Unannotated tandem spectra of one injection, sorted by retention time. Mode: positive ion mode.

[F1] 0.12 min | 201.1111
183.0767|100; 129.0613|98; 111.0573|27; 168.9899|14; 147.1248|7; 157.0026|4; 101.0952|3; 165.0930|3; 173.0837|3

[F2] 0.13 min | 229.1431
211.1425|100; 147.0859|45; 129.1006|37; 193.1297|11; 111.0817|6; 83.1172|5; 141.1330|4; 197.0078|3

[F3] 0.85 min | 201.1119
129.1018|100; 183.1241|100; 111.1213|30; 169.0470|13; 147.1174|7; 173.0600|4; 157.0490|3

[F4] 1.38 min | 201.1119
129.0719|100; 183.0761|95; 111.0963|30; 168.9989|12; 147.0577|6; 157.0121|4; 172.9875|3; 155.0343|3

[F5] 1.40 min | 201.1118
129.0771|100; 183.1032|99; 111.0962|30; 168.9784|13; 147.0280|7; 101.1328|4; 157.0655|4

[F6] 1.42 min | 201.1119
129.0838|100; 183.0806|99; 111.0999|30; 169.0232|10; 147.0589|7; 101.1127|4; 157.0360|3; 155.0172|3

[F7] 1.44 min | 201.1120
129.0981|100; 183.0690|96; 111.0844|31; 168.9958|12; 147.0571|7; 101.1066|5; 155.0174|3

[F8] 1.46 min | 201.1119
183.0925|100; 129.0818|97; 111.1127|26; 169.0199|10; 147.0693|7; 101.1129|4

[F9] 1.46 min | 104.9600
87.0062|100; 73.0259|19; 86.1175|13; 89.1172|6; 75.0213|5; 77.0488|4

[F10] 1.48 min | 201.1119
183.1364|100; 129.0741|96; 111.0907|29; 169.0374|11; 147.0748|6; 101.1219|4; 157.0912|3

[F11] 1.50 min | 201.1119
129.0780|100; 183.0873|96; 111.0789|31; 169.0107|11; 147.0671|8; 155.0394|5; 101.1080|5; 157.0318|3

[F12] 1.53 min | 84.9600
57.0671|100; 67.0369|28; 54.9768|4

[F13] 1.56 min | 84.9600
57.0037|100; 71.1651|53; 73.0457|29; 67.2343|25; 56.1563|20; 55.1451|13; 59.0929|12; 73.8851|9

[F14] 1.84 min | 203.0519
143.0034|100; 129.1504|78; 185.1230|18; 112.1137|6; 80.9692|6; 113.0527|6; 175.0271|4; 82.9888|3

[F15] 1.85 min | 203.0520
142.9831|100; 185.1519|16; 113.1341|4

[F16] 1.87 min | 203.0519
143.0984|100; 185.0784|34; 158.1127|13

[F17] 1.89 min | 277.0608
259.2161|100; 219.0218|61; 203.0352|55; 209.0307|45; 217.0032|34; 233.2263|32; 181.1241|22; 246.8503|22; 240.9104|18; 95.1243|16; 97.0644|15; 173.1042|13; 157.1978|13; 221.1755|12; 148.1507|11; 151.0473|11; 239.0206|10; 260.0255|10; 190.0814|9; 167.1005|8; 201.0338|7; 232.1555|7; 130.1027|7; 204.1200|5; 169.1368|4

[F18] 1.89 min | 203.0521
143.0991|100; 185.0464|71; 188.0786|17; 113.1079|5; 82.9771|3; 157.1643|3

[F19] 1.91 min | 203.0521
142.9971|100; 185.0644|76; 88.0278|30; 113.1253|19; 158.9022|13; 185.9667|11; 160.0333|9; 105.0239|6; 112.0857|6

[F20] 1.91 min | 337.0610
203.0817|100; 247.0718|89; 204.0245|69; 279.1279|67; 217.0709|62; 175.0620|22; 233.0860|20; 221.0487|13; 293.1528|12; 291.0739|11; 132.0345|8; 138.0837|7; 275.0998|6; 146.0843|4; 178.0326|4; 160.0618|3; 235.0676|3

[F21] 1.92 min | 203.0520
143.0250|100; 185.1314|64; 158.1367|43; 160.0371|37; 186.1110|14; 105.0525|14; 113.0780|10; 117.0812|9; 110.9510|6; 157.1615|5; 150.1534|4

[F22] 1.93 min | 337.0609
203.0953|100; 247.1059|94; 204.0107|73; 279.1211|67; 217.0587|63; 175.0464|24; 233.0759|19; 221.1239|13; 293.1479|11; 291.0969|10; 132.1135|8; 275.1419|7; 138.0831|7; 146.0231|4; 178.0584|4; 160.0524|4; 277.0482|3; 213.1245|3

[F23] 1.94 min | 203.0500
172.1682|100; 158.1338|73; 143.0580|47; 116.1439|42; 186.0124|37; 88.0588|35; 133.1241|26; 185.0123|21; 115.0910|14; 160.1049|13; 117.0521|12; 70.0845|6; 157.1339|5; 105.0979|5; 112.1112|4

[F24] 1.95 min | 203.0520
172.0912|100; 158.1088|57; 116.0978|45; 88.0540|43; 133.1462|34; 142.9982|25; 115.0904|24; 185.0780|16; 160.1161|10; 117.0891|9; 185.9828|6; 105.0744|5

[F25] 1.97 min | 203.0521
172.1230|100; 158.0947|75; 133.1720|60; 116.1010|52; 88.0930|42; 185.1150|31; 143.0245|26; 115.1496|25; 100.0878|15; 126.1009|13; 186.0947|9; 132.1397|5; 159.1973|4; 105.0669|3

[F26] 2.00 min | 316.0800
182.1507|100; 239.1824|22; 256.2552|9; 271.1644|8; 138.1755|8; 258.1508|8; 211.1331|7; 253.1847|6; 154.1068|6; 195.1176|4; 183.0774|4; 156.1362|4; 136.1643|4; 225.1510|4

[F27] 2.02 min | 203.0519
185.1640|100; 172.2147|95; 143.1123|94; 158.1971|62; 116.1376|56; 186.1322|47; 160.0423|34; 125.1417|25; 117.0361|12; 105.0446|12; 175.1155|7; 188.1242|7; 167.1658|4; 109.1387|4; 159.1456|4; 71.0785|4; 128.1665|3; 150.1039|3

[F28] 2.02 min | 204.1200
85.0592|100; 145.0515|90; 60.0657|12; 144.1054|6

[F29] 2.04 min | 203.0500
185.0855|100; 172.1488|94; 143.0863|83; 100.0650|61; 126.1663|48; 133.1523|36; 158.1897|36; 159.9799|29; 186.1028|24; 175.1691|12; 117.0914|9; 146.1243|9; 112.1452|8; 147.1145|7; 171.0759|7; 159.0948|6; 132.1211|5; 70.0780|5; 141.1575|5; 114.0885|4; 102.1343|3

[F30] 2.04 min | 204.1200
85.0520|100; 145.0183|85; 60.0786|14; 144.1571|8

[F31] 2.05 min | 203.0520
143.0297|100; 185.1360|72; 186.0599|44; 88.1028|43; 116.1336|35; 160.1318|33; 175.0955|31; 133.1383|22; 131.1750|9; 146.0348|6; 117.0503|6; 105.0995|4; 132.0924|4; 139.1786|4

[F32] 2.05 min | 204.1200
85.0572|100; 145.0306|95; 60.0639|14; 144.1454|7

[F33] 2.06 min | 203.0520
143.0300|100; 185.1012|95; 172.1950|74; 186.0658|65; 158.0434|54; 133.1352|47; 160.1031|33; 175.1200|27; 125.1617|16; 105.1351|14; 160.9349|11; 118.0478|11; 119.1492|9; 147.1711|8; 70.0512|6; 171.1420|6; 128.1414|5; 142.1894|4; 157.1684|4; 131.9904|4; 135.0575|4

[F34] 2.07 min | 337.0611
203.1013|100; 247.1054|93; 204.0127|73; 279.1178|64; 217.0788|64; 175.0627|22; 233.0869|20; 293.1485|13; 221.0669|12; 291.1136|11; 132.0714|8; 138.1109|7; 275.1323|7; 146.0353|4; 160.0632|4; 178.0105|4; 235.1130|3

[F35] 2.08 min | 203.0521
143.0067|100; 185.1226|59; 172.1179|48; 100.0910|43; 88.0667|40; 158.1639|33; 133.1434|30; 174.9928|27; 116.0637|26; 125.1387|24; 186.0617|24; 160.0627|19; 126.1444|16; 115.1513|13; 159.0948|12; 164.2056|9; 117.1119|8; 161.1615|7; 129.1736|6; 171.0120|4; 109.1297|4

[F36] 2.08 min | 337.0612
203.0938|100; 247.1001|88; 204.0027|68; 217.0690|64; 279.1244|64; 175.0613|23; 233.0855|20; 221.0685|13; 293.1377|12; 291.0870|10; 132.0319|8; 138.0751|7; 275.0990|6; 146.0527|4; 178.0379|4

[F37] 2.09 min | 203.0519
185.0901|100; 143.0107|78; 172.1862|70; 87.9958|47; 133.1013|44; 158.1421|43; 116.0747|42; 186.1126|40; 175.0883|21; 117.0337|15; 105.0340|13; 130.0567|11; 143.9464|8; 114.0307|7; 115.0994|6; 161.1992|6; 85.1090|6; 159.1287|5; 145.1631|3; 118.9958|3

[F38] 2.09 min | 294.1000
160.1304|100; 161.0962|72; 132.0993|18; 248.1730|10; 133.1064|10; 247.1912|8

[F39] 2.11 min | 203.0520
185.0786|100; 143.1360|88; 88.0921|48; 160.1447|30; 133.1568|30; 186.1723|29; 126.0842|18; 175.1279|17; 150.0980|11; 114.1426|11; 125.1554|10; 117.0931|10; 128.1608|7; 145.1617|7; 129.9731|7; 159.0994|6; 188.0805|6; 105.1113|5; 131.1294|5; 146.1414|5

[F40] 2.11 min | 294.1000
160.0935|100; 161.0716|69; 132.0935|18; 248.1727|11; 133.0929|8; 247.1878|6

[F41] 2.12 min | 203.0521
185.0933|100; 172.1591|93; 143.0775|61; 160.0086|39; 186.0952|21; 150.1002|15; 125.1599|12; 159.1482|9; 117.0768|8; 105.1196|5; 131.0686|5; 102.1261|5; 144.1064|5; 182.9367|4; 188.0698|3; 141.0993|3

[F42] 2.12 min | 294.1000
160.0525|100; 161.0282|66; 132.0755|17; 248.1128|9; 133.0589|8; 247.1124|8

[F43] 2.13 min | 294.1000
160.0717|100; 161.0469|70; 132.0677|18; 248.1639|11; 133.0733|9; 247.1595|7

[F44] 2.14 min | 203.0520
185.1301|100; 143.0841|85; 116.0253|66; 158.2041|54; 172.1595|53; 185.9814|33; 160.1072|27; 100.0319|24; 175.1006|16; 131.1519|15; 105.0316|15; 161.2082|14; 126.1580|13; 132.0763|11; 171.1144|9; 140.0916|9; 117.0477|8; 70.0730|8; 150.1382|6; 170.1308|5; 121.1328|5; 101.1261|4; 109.1347|4; 146.0641|4; 129.1570|4; 145.0032|3; 141.0317|3; 113.1320|3

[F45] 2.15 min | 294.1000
160.0547|100; 161.0390|62; 132.0863|17; 248.1359|10; 133.0787|8; 247.1385|7

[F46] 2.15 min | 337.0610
203.0991|100; 247.1056|95; 204.0247|71; 279.1645|67; 217.0921|64; 175.1044|22; 233.0976|20; 293.1282|12; 291.1188|12; 221.0908|12; 132.0528|8; 275.1326|7; 138.1106|6; 178.0202|4; 146.0809|4; 160.1469|4; 235.1124|3; 213.0818|3

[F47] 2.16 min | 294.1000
160.0503|100; 161.0493|64; 132.0966|17; 248.1459|9; 133.1035|8; 247.1380|6

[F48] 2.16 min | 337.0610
203.1019|100; 247.1259|97; 204.0352|70; 279.1412|66; 217.0884|64; 175.0938|24; 233.1342|23; 291.1181|12; 221.1129|12; 293.2009|12; 132.0482|8; 138.1203|7; 275.1281|7; 146.0491|5; 178.0547|5; 160.1232|4; 319.1321|3; 235.1182|3

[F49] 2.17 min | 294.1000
160.0695|100; 161.0592|64; 132.0912|17; 248.1712|10; 133.0924|8; 247.1706|7

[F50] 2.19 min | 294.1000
160.0463|100; 161.0521|81; 132.0728|18; 248.1239|14; 133.0594|10; 247.0832|7

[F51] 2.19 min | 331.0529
287.1137|100; 269.1292|29; 225.0742|15; 287.8169|5; 271.0931|4; 313.2903|3

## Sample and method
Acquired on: LTQ Orbitrap Velos (Thermo Scientific)
Sample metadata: run type: pooled QC
Project: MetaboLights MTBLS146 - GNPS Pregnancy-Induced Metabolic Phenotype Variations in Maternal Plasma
